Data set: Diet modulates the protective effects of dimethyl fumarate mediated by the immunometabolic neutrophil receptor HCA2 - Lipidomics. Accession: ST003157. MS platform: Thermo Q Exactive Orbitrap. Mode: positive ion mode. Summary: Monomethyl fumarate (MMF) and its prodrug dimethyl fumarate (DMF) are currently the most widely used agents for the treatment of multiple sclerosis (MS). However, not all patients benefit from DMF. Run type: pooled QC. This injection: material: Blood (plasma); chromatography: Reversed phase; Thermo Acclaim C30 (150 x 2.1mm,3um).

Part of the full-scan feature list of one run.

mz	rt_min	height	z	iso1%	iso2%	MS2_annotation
766.690	19.50	1.5e8	1	51	14	TG 44:1, C47H88O6 [M+NH4]+
771.645	19.50	6.7e7	1	52	14	C47H88O6 [M+Na]+
1494.287	19.50	2.4e7	1	101	53
495.440	19.50	2.4e7	1	35	5
549.486	19.50	2.1e7	1	36	-	C35H66O5 [M+H-H2O]+
521.455	19.50	1.8e7	1	37	-
467.408	19.50	1.8e7	1	30	6	C29H55O4+
994.783	19.50	1.7e7	1	72	-	C65H104NO6+
868.737	19.50	1.6e7	1	63	-
1520.302	19.50	1.3e7	1	106	53
873.692	19.50	6.7e6	1	57	21
740.675	19.54	1.3e8	1	50	13
745.630	19.54	7.0e7	1	48	14
523.471	19.54	2.4e7	1	38	7
1468.271	19.54	1.5e7	1	107	48
920.769	19.65	1.3e8	-	-	-	TG 56:8, C59H98O6 [M+NH4]+
818.721	19.65	7.0e7	1	56	17
970.784	19.65	6.2e7	1	71	-	C63H104NO6+
925.723	19.65	5.6e7	1	66	21
792.706	19.65	4.9e7	1	55	16
823.676	19.65	3.1e7	1	51	17
797.661	19.65	2.4e7	1	53	17
519.440	19.65	5.1e6	1	39	-
975.739	19.70	2.5e7	1	72	-
844.737	19.74	5.4e7	1	58	18	TG 50:4, C53H94O6 [M+NH4]+
849.693	19.74	2.3e7	1	60	19
896.769	19.86	4.4e8	1	64	21
901.723	19.86	1.4e8	1	63	21
599.502	19.86	3.1e7	1	39	-
1780.457	19.86	2.0e7	1	118	69
879.743	19.86	1.0e7	1	64	18
917.697	19.86	8.6e6	1	67	24
1754.441	19.86	5.9e6	1	107	76
870.753	19.95	1.2e8	1	59	-
996.799	19.95	1.2e7	1	75	-	C65H106NO6+
1830.471	19.95	8.0e6	1	119	67
1804.456	19.95	7.0e6	1	124	98
946.784	19.99	2.6e8	1	68	-
920.768	19.99	1.7e8	1	64	-
951.739	19.99	6.8e7	1	69	-
925.723	19.99	4.4e7	1	66	-
875.708	19.99	3.6e7	1	62	-	C55H96O6 [M+Na]+
858.753	20.10	9.3e6	1	62	19	TG 51:4, C54H96O6 [M+NH4]+
884.769	20.10	6.0e6	1	66	-
998.815	20.14	1.3e7	1	68	-
922.784	20.17	4.1e8	1	66	-
927.739	20.17	8.1e7	1	69	24
972.800	20.17	6.5e7	1	69	-	TG 60:10, C63H102O6 [M+NH4]+
1704.425	20.17	1.4e7	1	112	-
977.755	20.17	1.2e7	1	70	-
1807.476	20.17	7.6e6	-	-	-
905.759	20.17	5.4e6	1	57	-
623.502	20.17	5.2e6	1	52	-
896.769	20.21	3.1e8	1	64	-
794.722	20.21	2.3e8	1	55	16
820.738	20.21	1.8e8	1	56	17	TG 48:2, C51H94O6 [M+NH4]+
768.706	20.21	1.2e8	1	50	14
799.677	20.21	5.6e7	1	57	17
825.693	20.21	4.1e7	1	58	17
773.662	20.21	3.1e7	1	51	15
521.455	20.21	3.0e7	1	35	-	C33H62O5 [M+H-H2O]+
495.440	20.21	2.7e7	1	30	6
549.487	20.21	2.1e7	1	39	-	C35H65O4+
577.518	20.21	2.0e7	1	37	9	C37H69O4+
523.471	20.21	1.6e7	1	38	-
1576.366	20.21	1.2e7	1	126	65
1678.411	20.21	1.1e7	1	103	100
1602.381	20.21	1.1e7	1	111	66
1550.350	20.21	9.8e6	1	99	-
1730.440	20.21	7.2e6	1	113	-
1628.396	20.25	1.2e7	1	115	83
1654.410	20.25	1.1e7	1	111	61
547.471	20.25	1.1e7	1	38	-
551.503	20.25	9.8e6	1	42	-
1756.455	20.25	6.2e6	1	109	-
1623.442	20.25	5.7e6	1	94	64
1649.455	20.25	5.3e6	1	106	68
846.753	20.30	2.9e8	1	59	18	TG 50:3, C53H96O6 [M+NH4]+
851.708	20.30	6.1e7	1	59	17	C53H96O6 [M+Na]+
573.486	20.30	1.6e7	1	43	-
1706.439	20.30	1.2e7	1	114	69
575.502	20.35	7.9e7	1	41	-	C37H67O4+
601.518	20.35	6.7e7	1	43	-	C39H70O5 [M+H-H2O]+
1753.518	20.35	2.8e7	1	128	86
1727.503	20.35	2.0e7	1	130	78
898.692	20.35	7.7e6	1	69	-
1701.485	20.35	6.0e6	1	153	84
1778.523	20.35	5.2e6	-	-	-
872.770	20.39	1.3e9	1	60	19
898.784	20.39	1.2e9	1	63	21
948.800	20.39	1.7e8	1	69	-
877.724	20.39	1.5e8	1	57	18
903.739	20.39	1.4e8	1	59	-
599.502	20.39	6.8e7	1	38	-
1758.473	20.39	3.8e7	1	124	79
974.813	20.39	3.0e7	1	61	-	TG 60:9, C63H104O6 [M+NH4]+
1732.458	20.39	2.7e7	1	128	83
855.743	20.39	2.5e7	1	64	18
881.759	20.39	2.0e7	1	74	19
1784.487	20.39	1.9e7	1	102	75
1779.532	20.39	1.5e7	1	121	72
1808.486	20.39	6.6e6	1	120	-
893.699	20.39	6.0e6	1	59	20
910.783	20.39	5.7e6	1	79	-
953.755	20.44	2.2e7	1	63	-
1782.467	20.44	5.2e6	1	129	-
808.738	20.48	7.8e6	1	59	16
860.770	20.53	3.2e7	1	61	18
955.769	20.53	1.6e7	1	60	-
1000.831	20.53	1.0e7	1	78	-
865.725	20.53	9.6e6	1	68	18	C54H98O6 [M+Na]+
979.769	20.53	5.7e6	1	62	-
929.755	20.58	7.7e7	1	64	-
886.785	20.58	2.2e7	1	62	-	TG 53:4, C56H100O6 [M+NH4]+
1811.508	20.58	1.1e7	1	63	-
891.741	20.58	6.1e6	1	55	-
924.800	20.62	3.0e8	1	64	-	C59H106NO6+
1716.504	20.62	1.4e7	1	119	-
1741.516	20.62	9.1e6	1	117	81
625.518	20.62	5.7e6	1	45	-	C41H70O5 [M+H-H2O]+
829.798	20.67	1.6e9	1	56	16
570.546	20.67	3.1e8	1	39	8
834.752	20.67	1.5e8	1	55	16
523.471	20.67	1.1e8	1	33	7	C33H64O5 [M+H-H2O]+
828.792	20.67	1.0e8	-	-	-
549.487	20.67	8.5e7	1	36	-	C35H65O4+
853.724	20.67	6.7e7	1	56	20
1660.536	20.67	4.7e7	1	113	71
1665.487	20.67	4.3e7	1	111	67
827.709	20.67	2.9e7	1	59	41	C51H96O6 [M+Na]+
1634.520	20.67	2.6e7	1	107	-
976.830	20.67	2.6e7	1	71	-	TG 60:8, C63H106O6 [M+NH4]+
1639.471	20.67	2.2e7	1	103	-
569.540	20.67	2.1e7	-	-	-
833.747	20.67	9.7e6	-	-	-
912.799	20.67	8.2e6	1	57	-	TG 55:5, C58H102O6 [M+NH4]+
848.769	20.72	7.5e8	1	60	19	TG 50:2, C53H98O6 [M+NH4]+
822.754	20.72	3.1e8	1	57	17	TG 48:1, C51H96O6 [M+NH4]+
950.815	20.72	1.1e8	1	66	-	TG 58:7, C61H104O6 [M+NH4]+
577.518	20.72	1.1e8	1	39	8
796.738	20.72	6.7e7	1	53	17	TG 46:0, C49H94O6 [M+NH4]+
603.534	20.72	5.7e7	1	41	11
1686.553	20.72	4.9e7	1	113	65
1691.502	20.72	3.6e7	1	115	66
1679.504	20.72	2.0e7	1	103	57
1712.566	20.72	1.7e7	1	137	70
1684.458	20.72	1.5e7	1	95	30
1653.490	20.72	9.1e6	1	124	-
1781.550	20.72	5.3e6	1	95	-
874.785	20.76	2.1e9	1	61	20
900.800	20.76	1.2e9	1	64	19
601.518	20.76	1.6e8	1	40	-
879.739	20.76	1.5e8	1	60	-	C55H100O6 [M+Na]+
575.502	20.76	1.2e8	1	41	-	C37H67O4+
1731.535	20.76	5.3e7	1	136	81
1736.488	20.76	4.1e7	1	129	73
1757.550	20.76	4.0e7	1	112	66
1705.520	20.76	3.5e7	1	118	65
1762.503	20.76	2.8e7	1	122	77
1710.472	20.76	2.5e7	1	129	66
551.503	20.76	2.0e7	1	43	7	C35H67O4+
857.758	20.76	1.5e7	1	64	-
1783.564	20.76	1.4e7	1	111	62
1788.519	20.76	1.2e7	1	109	81
875.877	20.76	7.1e6	-	-	-
801.692	20.76	5.8e6	1	51	12
905.755	20.81	8.7e7	1	63	-
883.775	20.81	8.6e6	1	73	-
688.602	20.85	1.1e7	1	51	-
926.815	20.90	2.0e8	1	65	-
862.786	20.90	5.0e7	1	59	20
931.770	20.90	4.7e7	1	63	-	C59H104O6 [M+Na]+
867.741	20.90	1.1e7	1	60	20
837.772	20.90	1.0e7	1	33	-
952.831	20.95	7.9e7	1	66	-	TG 58:6, C61H106O6 [M+NH4]+
888.801	20.95	4.4e7	1	61	-	TG 53:3, C56H102O6 [M+NH4]+
978.847	20.95	2.1e7	1	67	-
957.787	20.95	1.8e7	1	62	-
893.757	20.95	1.2e7	1	57	-
810.754	20.95	8.6e6	1	55	18
714.618	20.99	4.4e8	1	55	15
719.572	20.99	1.7e8	1	52	15
914.815	20.99	1.8e7	1	58	-	TG 55:4, C58H104O6 [M+NH4]+
697.591	20.99	1.1e7	1	54	-
1604.355	20.99	6.8e6	1	109	-
603.534	21.04	2.3e8	1	42	11	C39H71O4+
1578.340	21.04	1.4e7	1	135	70
1575.391	21.04	8.7e6	1	35	-
859.775	21.04	8.4e6	1	63	24	C55H102O6 [M+H]+
876.802	21.09	2.6e9	1	61	20
902.816	21.09	8.1e8	1	63	21	TG 54:3, C57H104O6 [M+NH4]+
850.786	21.09	5.6e8	1	58	18
577.518	21.09	3.2e8	1	40	8
881.755	21.09	2.5e8	1	59	20	C55H102O6 [M+Na]+
907.770	21.09	8.5e7	1	61	23
855.741	21.09	6.3e7	1	55	20
1740.521	21.09	5.6e7	1	122	73
551.503	21.09	4.8e7	1	40	6
1735.567	21.09	4.7e7	1	120	75
1766.537	21.09	2.6e7	1	116	75
1761.582	21.09	2.4e7	1	111	76
1792.551	21.09	8.3e6	1	113	61
1717.516	21.09	7.6e6	-	-	-
1787.599	21.09	6.5e6	1	131	82
949.744	21.09	6.1e6	1	69	-
928.830	21.13	1.4e8	1	67	-	TG 56:4, C59H106O6 [M+NH4]+
824.769	21.13	7.5e7	1	65	17
664.602	21.13	2.2e7	1	49	11
933.786	21.13	1.9e7	1	65	-
669.557	21.13	1.2e7	-	-	-
1311.170	21.13	1.0e7	1	103	43
829.725	21.13	8.7e6	1	67	-
629.550	21.13	7.6e6	1	51	-
1528.323	21.13	6.4e6	1	130	65
606.554	21.13	5.3e6	-	-	-
954.846	21.18	3.0e7	1	61	-	TG 58:5, C61H108O6 [M+NH4]+
1554.338	21.18	1.1e7	1	111	65
980.861	21.18	6.4e6	1	63	-	C63H114NO6+
690.618	21.23	1.3e9	1	52	14	CE 20:4, C47H76O2 [M+NH4]+
1363.204	21.23	1.0e9	1	105	57
369.351	21.23	9.8e8	1	30	4
673.591	21.23	4.4e7	1	51	15
890.816	21.23	3.3e7	1	61	22	TG 53:2, C56H104O6 [M+NH4]+
1041.935	21.23	2.3e7	1	85	30
2035.785	21.23	2.2e7	1	181	-
287.273	21.23	6.2e6	-	-	-	C21H35+
695.572	21.27	3.5e8	1	53	14
1368.156	21.27	1.0e8	1	104	56
2040.738	21.27	1.7e7	1	160	-
864.800	21.27	1.7e7	1	62	21	TG 51:1, C54H102O6 [M+NH4]+
916.831	21.27	1.4e7	1	64	-	TG 55:3, C58H106O6 [M+NH4]+
838.785	21.27	8.2e6	1	50	13	TG 49:0, C52H100O6 [M+NH4]+
930.847	21.36	1.1e8	1	64	23
716.633	21.36	7.5e7	1	53	-
1389.217	21.36	3.5e7	1	103	61
721.588	21.36	3.4e7	1	53	15
935.802	21.36	1.8e7	1	66	-
631.565	21.36	1.2e7	1	46	-	C41H76O5 [M+H-H2O]+
1394.172	21.36	8.7e6	-	-	-
904.833	21.40	3.7e8	1	62	21
878.817	21.40	2.1e8	1	61	20	TG 52:1, C55H104O6 [M+NH4]+
909.787	21.40	5.3e7	1	61	21
883.772	21.40	3.5e7	1	61	17
605.550	21.40	2.6e7	1	42	9
704.634	21.40	2.1e7	1	55	14
956.863	21.40	1.8e7	1	66	-
383.367	21.40	1.5e7	1	29	-
1313.187	21.40	1.4e7	1	105	-
579.535	21.40	1.3e7	1	42	-	C37H71O4+
709.589	21.40	1.2e7	1	51	-
857.757	21.40	7.5e6	1	50	-
640.602	21.45	4.4e7	1	45	-
852.801	21.45	4.1e7	1	55	18
1339.201	21.45	2.4e7	1	99	-
991.920	21.45	1.3e7	1	91	-
645.557	21.45	9.4e6	1	45	-
1353.214	21.45	7.6e6	1	85	-
1890.689	21.45	5.6e6	1	151	-
369.351	21.49	9.7e8	1	30	4
666.618	21.49	9.5e8	1	49	12
1315.204	21.49	8.9e8	1	99	49	C90H156NO4+
1289.189	21.49	3.0e8	1	99	-
671.573	21.49	2.1e8	1	50	12
1263.172	21.49	1.1e8	1	95	44
1017.936	21.49	6.5e7	1	79	30
1963.785	21.49	5.4e7	1	150	-
1937.770	21.49	3.2e7	1	142	-
1942.723	21.49	1.9e7	1	157	-
1298.177	21.49	1.5e7	1	119	51
1237.156	21.49	1.4e7	1	92	53
1268.127	21.49	1.4e7	1	101	50
649.591	21.49	1.1e7	1	56	-
718.646	21.49	1.1e7	1	54	16
397.382	21.49	7.7e6	1	32	-
287.273	21.49	5.8e6	1	31	-
1246.147	21.49	5.3e6	-	-	-
1320.156	21.54	8.7e7	1	96	52
1968.737	21.54	2.1e7	1	157	-
1989.797	21.54	7.9e6	1	148	-
892.832	21.54	6.7e6	1	60	-
1341.217	21.58	1.3e8	1	99	51
692.633	21.58	1.1e8	1	51	13	CE 20:3, C47H78O2 [M+NH4]+
697.588	21.58	5.5e7	1	49	12
1346.172	21.58	2.9e7	1	105	51
1368.237	21.58	2.0e7	1	44	18
1994.754	21.58	7.0e6	1	154	-
918.847	21.58	6.8e6	1	63	-	C58H112NO6+
1329.218	21.63	2.2e7	1	99	-
1303.205	21.63	1.4e7	1	98	-
383.367	21.63	1.2e7	-	-	-
1355.233	21.63	8.0e6	1	101	49
862.822	21.63	7.5e6	1	61	-	C55H108NO5+
1334.173	21.63	7.2e6	1	106	-
685.589	21.63	6.5e6	1	51	-
565.555	21.63	5.9e6	1	41	-
1372.189	21.63	5.4e6	1	93	50
906.848	21.68	3.2e7	1	66	23	TG 54:1, C57H108O6 [M+NH4]+
932.864	21.68	2.7e7	1	70	22
958.880	21.73	2.1e7	1	68	-
880.833	21.73	1.3e7	1	58	20	TG 52:0, C55H106O6 [M+NH4]+
911.804	21.73	6.0e6	-	-	-
937.819	21.73	5.5e6	1	54	-
1324.265	21.77	1.4e7	-	-	-
984.896	21.77	8.2e6	1	69	-
1333.321	21.82	5.0e8	1	95	46
1983.933	21.82	9.5e7	1	141	106
1991.978	21.82	7.4e7	1	75	38
1332.316	21.82	5.9e7	-	-	-
1338.274	21.82	5.5e7	1	95	48
1316.298	21.82	2.3e7	1	87	39
1995.917	21.82	2.0e7	1	145	104
369.351	21.87	6.2e8	1	30	4
1326.279	21.87	5.5e8	1	96	48
1319.237	21.87	2.0e8	1	97	47
675.677	21.87	2.0e8	1	50	13
668.634	21.87	1.4e8	1	50	13
1331.232	21.87	6.4e7	1	98	43
1026.995	21.87	5.6e7	1	78	30
1976.882	21.87	5.6e7	1	139	-
680.632	21.87	4.5e7	1	52	11
1325.273	21.87	4.1e7	-	-	-
1019.951	21.87	3.9e7	1	78	33
673.589	21.87	3.3e7	1	47	14
1988.870	21.87	3.1e7	1	131	54
1309.254	21.87	2.6e7	1	87	52
1324.191	21.87	2.4e7	1	95	49
1981.825	21.87	2.2e7	1	138	-
1971.839	21.87	1.5e7	1	50	16
1969.832	21.87	1.4e7	-	-	-
674.671	21.87	1.3e7	-	-	-
1302.209	21.87	7.4e6	-	-	-
1974.781	21.87	5.9e6	1	115	-
1300.264	21.91	1.4e8	1	91	45
1293.221	21.91	1.4e8	1	97	48
1950.873	21.91	4.0e7	1	155	108
1943.817	21.91	2.0e7	1	139	-
1957.917	21.91	1.7e7	1	169	-
1276.193	21.91	1.1e7	1	100	43
1283.236	21.91	1.1e7	1	98	48
1299.258	21.91	9.8e6	-	-	-
1962.861	21.91	8.8e6	1	154	108
890.854	21.91	7.6e6	1	64	17
916.868	21.91	5.9e6	1	51	-
593.587	21.91	5.3e6	1	40	-
1267.205	21.96	4.4e7	1	95	44
1925.856	21.96	2.4e7	1	69	35
1298.176	21.96	2.3e7	1	101	50
1305.219	21.96	2.2e7	1	95	58
1917.803	21.96	1.8e7	1	137	99
1955.812	21.96	1.8e7	1	128	75
642.618	21.96	1.5e7	1	44	-
1892.790	21.96	1.3e7	1	72	-
1922.754	21.96	1.1e7	1	143	-
934.880	21.96	1.1e7	1	70	-
1929.799	21.96	9.7e6	1	145	-
1948.767	21.96	8.7e6	1	132	-
1250.178	21.96	7.8e6	1	100	48
1272.161	22.00	1.3e7	1	97	43
960.896	22.00	1.2e7	1	67	-	TG 58:2, C61H114O6 [M+NH4]+
986.912	22.00	9.0e6	1	68	-
908.865	22.00	7.7e6	1	63	21	TG 54:0, C57H110O6 [M+NH4]+
1896.741	22.00	6.1e6	1	134	96
1328.229	22.29	7.4e6	1	96	49
1323.275	22.29	5.1e6	1	94	46
